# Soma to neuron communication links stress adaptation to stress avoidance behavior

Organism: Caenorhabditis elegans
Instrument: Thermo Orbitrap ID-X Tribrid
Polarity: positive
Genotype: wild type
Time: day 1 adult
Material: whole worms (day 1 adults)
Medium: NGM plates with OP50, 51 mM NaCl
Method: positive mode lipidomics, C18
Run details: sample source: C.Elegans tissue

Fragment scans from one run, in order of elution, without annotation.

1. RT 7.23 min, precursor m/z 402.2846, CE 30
strong (>30%): 56.2670 87.9833 89.3497 279.6101

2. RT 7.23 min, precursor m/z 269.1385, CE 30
strong (>30%): 78.8361 52.5134 227.1262 139.1187 203.3403 83.2954 65.1108

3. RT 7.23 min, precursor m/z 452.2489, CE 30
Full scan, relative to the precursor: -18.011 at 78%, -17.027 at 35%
strong (>30%): 82.8347 258.8863 79.4523 160.9779 111.5140

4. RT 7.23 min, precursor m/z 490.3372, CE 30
strong (>30%): 88.1121 160.0312 65.0532 60.9633

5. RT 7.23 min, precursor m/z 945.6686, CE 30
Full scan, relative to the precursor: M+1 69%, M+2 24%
strong (>30%): 184.0732
medium (5-30%): 300.0146 301.0148
weak (<5%): 526.3248 524.3149 828.5502 527.3335 330.2429 302.0100 847.1682 212.8202 297.8542 348.6963

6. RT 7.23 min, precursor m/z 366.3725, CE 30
strong (>30%): 366.3745 284.2962
medium (5-30%): 210.9398 296.0918 200.7793

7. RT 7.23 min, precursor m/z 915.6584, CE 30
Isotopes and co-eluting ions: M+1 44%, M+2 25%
strong (>30%): 184.0738 420.2056 745.8972 103.8987 436.1462

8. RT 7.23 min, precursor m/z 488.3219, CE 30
strong (>30%): 428.7323 217.6117 94.1943 88.1119 59.8335 132.8762

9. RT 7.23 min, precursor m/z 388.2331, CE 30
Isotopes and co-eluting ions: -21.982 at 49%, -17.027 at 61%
strong (>30%): 88.1119 122.2042 60.4671 194.0289 90.9804 86.6226

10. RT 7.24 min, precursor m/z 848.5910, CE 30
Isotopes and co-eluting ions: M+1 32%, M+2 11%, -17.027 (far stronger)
strong (>30%): 184.0730
medium (5-30%): 526.3309 524.3107 525.3124
weak (<5%): 146.9819 138.0730

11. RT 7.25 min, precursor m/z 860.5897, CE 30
strong (>30%): 184.0739
medium (5-30%): 575.5111 167.3623 97.8046

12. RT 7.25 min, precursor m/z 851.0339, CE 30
strong (>30%): 667.4696 146.9817 668.4727
medium (5-30%): 791.4617 792.4669 645.4874
weak (<5%): 646.4926 361.2736 489.2365 119.0855 91.0543 95.0854 487.2208 93.0697

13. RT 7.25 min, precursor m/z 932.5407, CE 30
strong (>30%): 667.4727 791.4614 850.5395
medium (5-30%): 146.9821 184.0733 668.4724 597.6562 655.6589 334.1413 281.1127

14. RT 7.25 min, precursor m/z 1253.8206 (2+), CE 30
strong (>30%): 184.0732
medium (5-30%): 667.4695 850.5397 668.4646 526.3300 524.3156 851.5423 791.4641 185.0771 792.4689 828.5566
weak (<5%): 527.3354 829.5599 852.5459 542.2194 2257.5977 626.5984 1925.7938 1450.2053

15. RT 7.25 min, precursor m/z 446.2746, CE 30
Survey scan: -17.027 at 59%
strong (>30%): 217.1536 134.9077 131.8985 55.9970 188.8116

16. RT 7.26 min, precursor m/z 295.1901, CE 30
strong (>30%): 286.6378 185.0281 67.6838 227.2405 152.3071

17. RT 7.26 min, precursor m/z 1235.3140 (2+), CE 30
strong (>30%): 184.0735
medium (5-30%): 2251.1997 1160.4384 1426.6112 451.2009 531.3302

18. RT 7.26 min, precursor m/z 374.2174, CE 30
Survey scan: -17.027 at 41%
strong (>30%): 249.5139 213.0787 50.7365 71.2118 181.7210 191.4712

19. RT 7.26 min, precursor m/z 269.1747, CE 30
strong (>30%): 213.6402 100.4274 63.0638

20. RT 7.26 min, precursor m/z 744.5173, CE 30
strong (>30%): 603.5017 705.2317 633.4807 342.6324 91.6804 154.7524

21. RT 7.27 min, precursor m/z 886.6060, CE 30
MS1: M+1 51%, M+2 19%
strong (>30%): 184.0731
weak (<5%): 828.5533

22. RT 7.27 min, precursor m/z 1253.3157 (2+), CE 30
strong (>30%): 184.0730
medium (5-30%): 667.4696 850.5320 791.4655 526.3292 668.4768 828.5547 524.3185 851.5356
weak (<5%): 525.3171 404.8862 282.5439 533.2894 415.6835

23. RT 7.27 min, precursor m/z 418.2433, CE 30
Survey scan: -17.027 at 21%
strong (>30%): 101.6442 68.9894 72.2509 58.6072 258.4263

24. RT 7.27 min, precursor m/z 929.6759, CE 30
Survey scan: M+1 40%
strong (>30%): 184.0734
medium (5-30%): 335.0923 428.7455 223.0967

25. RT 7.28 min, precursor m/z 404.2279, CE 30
strong (>30%): 195.0586 238.2587 255.7529 81.8806

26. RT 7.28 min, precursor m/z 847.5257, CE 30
strong (>30%): 526.3264 524.3135 184.0738
medium (5-30%): 527.3365 587.7513

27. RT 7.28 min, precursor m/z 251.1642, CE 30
strong (>30%): 160.8702 247.1650 60.0190 89.1828 58.7712

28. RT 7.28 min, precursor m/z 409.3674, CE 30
strong (>30%): 160.0422 155.5592 70.4919 66.4746

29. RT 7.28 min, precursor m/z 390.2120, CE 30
strong (>30%): 149.0231
medium (5-30%): 103.0405 102.2278 81.6343 167.0348 61.1265

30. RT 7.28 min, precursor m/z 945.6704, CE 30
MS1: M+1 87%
strong (>30%): 184.0732
medium (5-30%): 302.0115 185.0765 524.3123
weak (<5%): 525.3204 301.0135 526.3270 378.3752 669.2504 785.3787 527.3364

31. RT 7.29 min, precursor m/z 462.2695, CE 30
strong (>30%): 51.0311 62.3538 152.5778 55.6285 83.1825 65.6962 75.1015

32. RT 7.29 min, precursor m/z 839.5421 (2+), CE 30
strong (>30%): 184.0730
medium (5-30%): 185.0773 668.4739 667.4709 526.3304 851.5375 524.3169
weak (<5%): 445.9005 165.0647 160.6158

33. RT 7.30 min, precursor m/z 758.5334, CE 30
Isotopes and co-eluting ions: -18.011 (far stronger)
strong (>30%): 617.5129 184.0727 436.1807 143.5175 145.5211

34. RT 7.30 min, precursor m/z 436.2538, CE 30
strong (>30%): 99.0437 50.1953 100.9787 101.7238 73.8425 65.0930 400.5450

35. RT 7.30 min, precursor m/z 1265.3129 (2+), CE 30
strong (>30%): 667.4696 850.5339 668.4738 791.4623 851.5342
medium (5-30%): 792.4658 852.5495 198.0899 1997.0389 2084.0334 793.4658 224.2393 183.6115 652.4901

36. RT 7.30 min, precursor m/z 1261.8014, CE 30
strong (>30%): 526.3314 524.3176
medium (5-30%): 525.3156 198.0909 527.3348 341.1794 847.5189 156.0897 198.8847

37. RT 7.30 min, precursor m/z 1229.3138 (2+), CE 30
strong (>30%): 184.0730
medium (5-30%): 667.4595 851.5618 850.5472 668.4738 1985.4064 1222.7745 1128.3855 617.4505 667.2206

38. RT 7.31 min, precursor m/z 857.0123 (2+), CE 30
strong (>30%): 184.0733 524.3135 526.3312
medium (5-30%): 527.3315 525.3137 303.7940 545.2349 1090.1960 1399.9635 685.0048

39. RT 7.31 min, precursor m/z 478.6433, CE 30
strong (>30%): 190.0554 73.5169 55.8480 147.7587 70.4120 97.2775

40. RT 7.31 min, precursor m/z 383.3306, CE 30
strong (>30%): 383.3296
medium (5-30%): 97.8778 200.9639 373.4161

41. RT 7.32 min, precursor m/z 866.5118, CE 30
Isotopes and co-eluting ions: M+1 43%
strong (>30%): 162.9559 807.4382 184.0735
medium (5-30%): 808.4349 769.9529 521.0848 151.0050 349.1046 98.9987

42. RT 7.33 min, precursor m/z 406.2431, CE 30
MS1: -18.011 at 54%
strong (>30%): 299.1316 118.1402 398.9727 79.2318 63.4432 71.5593 95.3613 154.2228

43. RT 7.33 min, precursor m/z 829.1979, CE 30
strong (>30%): 184.0734
weak (<5%): 185.0765 124.9996

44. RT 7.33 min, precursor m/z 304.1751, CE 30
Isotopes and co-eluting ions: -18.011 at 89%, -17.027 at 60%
strong (>30%): 53.5981 97.5310 89.4099 54.8218 86.4593

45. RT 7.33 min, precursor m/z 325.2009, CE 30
strong (>30%): 172.7895 139.1130 163.9248 227.2450

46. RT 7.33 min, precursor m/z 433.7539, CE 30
strong (>30%): 341.1791 331.8185 97.0647 100.0668

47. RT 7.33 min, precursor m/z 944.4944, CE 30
strong (>30%): 300.0146 524.3137 184.0734 526.3312
medium (5-30%): 208.8089 268.0471 160.9558 647.2782

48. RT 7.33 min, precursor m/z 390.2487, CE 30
strong (>30%): 149.0231
medium (5-30%): 157.7526 133.4278 56.8364 62.2873 71.5215

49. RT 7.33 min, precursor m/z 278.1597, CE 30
strong (>30%): 115.0758 149.0235 232.8185 70.3778

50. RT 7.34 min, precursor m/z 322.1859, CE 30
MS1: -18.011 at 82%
strong (>30%): 179.2210 104.8167 55.7299

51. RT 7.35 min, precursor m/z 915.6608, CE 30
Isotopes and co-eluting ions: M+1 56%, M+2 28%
strong (>30%): 184.0737 106.2039

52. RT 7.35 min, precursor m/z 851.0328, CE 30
strong (>30%): 667.4694 146.9816 668.4723
medium (5-30%): 791.4611 792.4661 645.4871
weak (<5%): 487.2215 646.4890 361.2735 93.0695 119.0854 91.0539 95.0853

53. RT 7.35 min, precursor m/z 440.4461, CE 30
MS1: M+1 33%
strong (>30%): 153.9155 276.0226 117.0757 271.9295

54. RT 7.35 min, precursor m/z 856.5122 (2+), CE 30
strong (>30%): 184.0731 524.3143
medium (5-30%): 526.3279 1349.7825 163.7533 168.9639 173.8934

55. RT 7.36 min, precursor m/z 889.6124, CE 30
strong (>30%): 184.0730
medium (5-30%): 185.0758 119.0854 184.8478 578.9586 468.4526

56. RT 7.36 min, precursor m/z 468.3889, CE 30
strong (>30%): 283.1755 231.0816 61.7391 161.1707 130.6328 61.7430 123.2032

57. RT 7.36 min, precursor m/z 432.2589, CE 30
strong (>30%): 118.0030 56.8947 142.9939 159.0655 51.0788

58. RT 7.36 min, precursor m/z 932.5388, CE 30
strong (>30%): 667.4698
medium (5-30%): 791.4646 146.9821 850.5438 184.0740 828.6374 668.4744

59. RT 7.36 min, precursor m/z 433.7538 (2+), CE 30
strong (>30%): 341.1806 526.3267 343.1976 551.7953 368.7082 108.7494 462.0576 106.4886 145.6216 164.1828

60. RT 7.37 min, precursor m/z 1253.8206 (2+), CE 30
strong (>30%): 184.0728 667.4728
medium (5-30%): 791.4632 524.3157 850.5398 828.5630 668.4698 851.5433 2230.3391 562.1618 219.2505
